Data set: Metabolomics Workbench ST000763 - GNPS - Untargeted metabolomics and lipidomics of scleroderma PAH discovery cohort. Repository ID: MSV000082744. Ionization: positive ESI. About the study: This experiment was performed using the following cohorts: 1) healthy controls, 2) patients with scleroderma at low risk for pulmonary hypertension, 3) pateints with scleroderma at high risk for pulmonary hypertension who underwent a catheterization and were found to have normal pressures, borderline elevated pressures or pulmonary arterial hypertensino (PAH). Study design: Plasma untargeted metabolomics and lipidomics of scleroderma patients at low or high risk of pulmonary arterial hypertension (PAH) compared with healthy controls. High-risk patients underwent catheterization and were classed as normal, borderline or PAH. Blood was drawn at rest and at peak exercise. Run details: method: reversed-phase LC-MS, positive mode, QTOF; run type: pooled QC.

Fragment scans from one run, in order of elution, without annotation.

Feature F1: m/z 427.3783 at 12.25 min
88.1136(26)
89.1157(4)
102.1282(14)
121.1028(5)
139.1111(9)
149.0228(3)
185.1171(61)
203.1284(5)
297.2410(6)
315.2529(12)
324.3280(5)
326.2055(4)
340.1819(3)
340.2597(4)
344.9851(3)
427.3739(100)

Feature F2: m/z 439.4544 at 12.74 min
88.1134(100)
102.1288(10)
338.2047(7)
352.1976(5)
352.2332(4)
352.3562(15)

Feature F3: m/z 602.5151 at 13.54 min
88.1134(43)
217.1214(4)
525.2122(3)
585.3485(2)
602.5166(100)

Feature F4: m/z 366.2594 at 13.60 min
88.1131(78)
201.0472(10)
279.0932(100)
331.2559(5)
366.2633(28)

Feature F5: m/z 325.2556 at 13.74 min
84.0811(4)
88.1132(100)
208.1698(8)
222.9760(7)
223.1098(8)
224.1371(5)
224.1744(5)
238.1557(18)
242.1848(12)
264.9868(26)
266.1878(7)
283.1743(4)
308.2582(6)

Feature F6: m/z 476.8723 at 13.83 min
59.0624(6)
86.1001(13)
87.0996(6)
88.1147(21)
105.0269(4)
107.9690(4)
128.9522(19)
134.0938(7)
263.0214(25)
269.0417(10)
296.9149(11)
307.1170(14)
347.9895(19)
348.0053(11)
356.9230(39)
394.2207(24)
394.2386(12)
398.8222(29)
398.8424(49)
414.8250(17)
416.8461(100)
416.9319(17)
416.9709(25)
416.9906(17)
417.0335(17)
433.0535(8)
440.8838(21)
458.8014(35)
458.8716(17)
458.9139(17)
460.2775(26)
460.3043(13)
476.8668(18)

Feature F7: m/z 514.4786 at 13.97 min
88.1132(81)
413.2664(49)
514.4828(100)

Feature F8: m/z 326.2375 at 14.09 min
88.1130(100)
89.1173(6)
102.1292(6)
223.9765(9)
224.9779(7)
265.9576(6)
265.9903(24)
266.9869(10)
309.2276(17)

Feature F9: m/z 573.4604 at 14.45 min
59.0632(18)
88.1132(2)
182.1668(2)
183.1668(2)
252.9803(2)
253.9830(2)
356.2856(1)
383.3165(2)
413.2578(1)
455.2195(3)
513.1733(1)
513.2096(5)
522.3004(2)
538.3350(2)
556.3402(2)
573.4656(100)

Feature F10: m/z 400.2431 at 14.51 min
88.1134(100)
271.1557(5)
383.2823(6)

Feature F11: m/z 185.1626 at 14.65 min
58.0687(9)
59.0639(2)
84.0463(4)
84.0821(56)
100.1124(9)
101.0369(3)
101.1086(5)
102.1118(4)
108.0828(4)
126.0914(21)
142.9387(3)
143.0802(7)
143.1192(4)
143.9650(2)
167.1066(5)
167.9712(4)
185.1648(100)

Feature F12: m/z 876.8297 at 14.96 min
575.4987(6)
576.5049(6)
577.5165(100)
578.5212(5)
579.5272(9)
602.5172(5)
603.5331(66)
859.7681(5)

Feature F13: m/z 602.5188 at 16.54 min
88.1134(52)
602.5164(100)

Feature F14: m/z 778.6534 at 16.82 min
221.0476(18)
461.2938(7)
473.3288(29)
725.6118(11)
743.6194(100)
761.6331(13)
778.6561(96)

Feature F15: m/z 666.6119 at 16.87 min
369.3510(100)
631.5414(7)
666.6165(50)

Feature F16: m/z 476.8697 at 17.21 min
86.0977(12)
88.1136(37)
104.9942(14)
128.9528(65)
133.0887(15)
226.9858(7)
263.0200(64)
269.0371(58)
296.9086(15)
347.9973(66)
356.9314(100)
372.9265(34)
394.2173(18)
398.8251(9)
398.8491(44)
416.9810(36)
416.9994(27)
432.9714(73)
459.2721(9)
460.2895(76)

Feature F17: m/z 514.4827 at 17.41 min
88.1128(79)
413.2657(56)
514.4825(100)

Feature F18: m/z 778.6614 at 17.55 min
221.0471(18)
461.2931(6)
473.3287(30)
713.5743(4)
725.6121(11)
743.6202(100)
761.6310(13)
778.6567(96)

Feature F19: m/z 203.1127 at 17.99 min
82.9992(100)
101.0086(72)
101.9496(6)
102.0941(9)
102.1275(5)
102.9665(4)
111.0011(10)
125.0124(7)
125.0283(7)
128.9530(9)
142.9432(4)
143.0170(20)
143.0549(90)
143.1162(5)
145.0620(4)
151.0783(7)
159.0903(7)
161.0679(5)
161.0923(11)
161.1223(4)
161.9716(10)
168.1050(4)
173.1094(23)
185.0440(6)
186.1195(12)
187.1183(4)
188.1331(7)
203.1143(49)

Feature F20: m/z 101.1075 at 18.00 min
55.0571(4)
56.0600(10)
59.0630(34)
82.9969(1)
84.0921(8)
101.1095(100)

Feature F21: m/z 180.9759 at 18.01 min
54.9877(11)
61.0674(10)
98.9762(100)
139.0882(4)
140.0027(21)
180.9750(12)

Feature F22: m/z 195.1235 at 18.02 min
70.0309(3)
73.0655(3)
88.1136(70)
98.9785(11)
107.0493(8)
108.0486(8)
111.0534(9)
133.0850(15)
135.0466(18)
135.0983(10)
136.0480(26)
153.0705(21)
153.1048(9)
153.1144(4)
195.1214(100)

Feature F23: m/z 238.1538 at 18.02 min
84.0820(20)
87.0423(4)
88.1131(84)
95.0231(4)
112.0535(6)
136.9210(8)
137.0332(12)
154.0575(5)
154.0966(8)
155.0808(7)
179.0822(5)
196.1054(12)
196.1213(5)
196.1451(25)
221.1048(5)
221.1520(19)
238.1546(100)

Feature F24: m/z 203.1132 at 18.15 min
82.9992(100)
101.0092(77)
101.9500(8)
102.0908(5)
102.1290(5)
142.0745(4)
143.0185(30)
143.0560(93)
145.0872(5)
161.0956(5)
161.9633(8)
170.1094(5)
173.1061(15)
187.1239(6)
188.1321(6)
203.1127(33)

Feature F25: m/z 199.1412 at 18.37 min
57.9372(10)
74.0967(3)
97.9927(4)
98.9624(23)
98.9761(41)
113.9851(7)
115.0497(5)
116.9484(15)
129.1019(4)
138.9694(4)
140.0013(8)
157.0972(24)
157.9750(82)
158.0125(23)
180.9782(8)
181.1154(5)
199.1445(100)

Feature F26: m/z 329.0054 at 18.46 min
98.9848(100)
102.1278(8)
174.9917(38)
176.9883(20)
251.0018(22)
252.9979(42)
329.0046(95)

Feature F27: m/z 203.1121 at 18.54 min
82.9992(95)
101.0088(70)
101.9512(9)
102.0924(5)
125.0262(5)
143.0192(24)
143.0553(100)
161.0687(4)
161.0943(4)
161.9667(6)
173.1066(10)
186.1137(5)
203.1124(45)
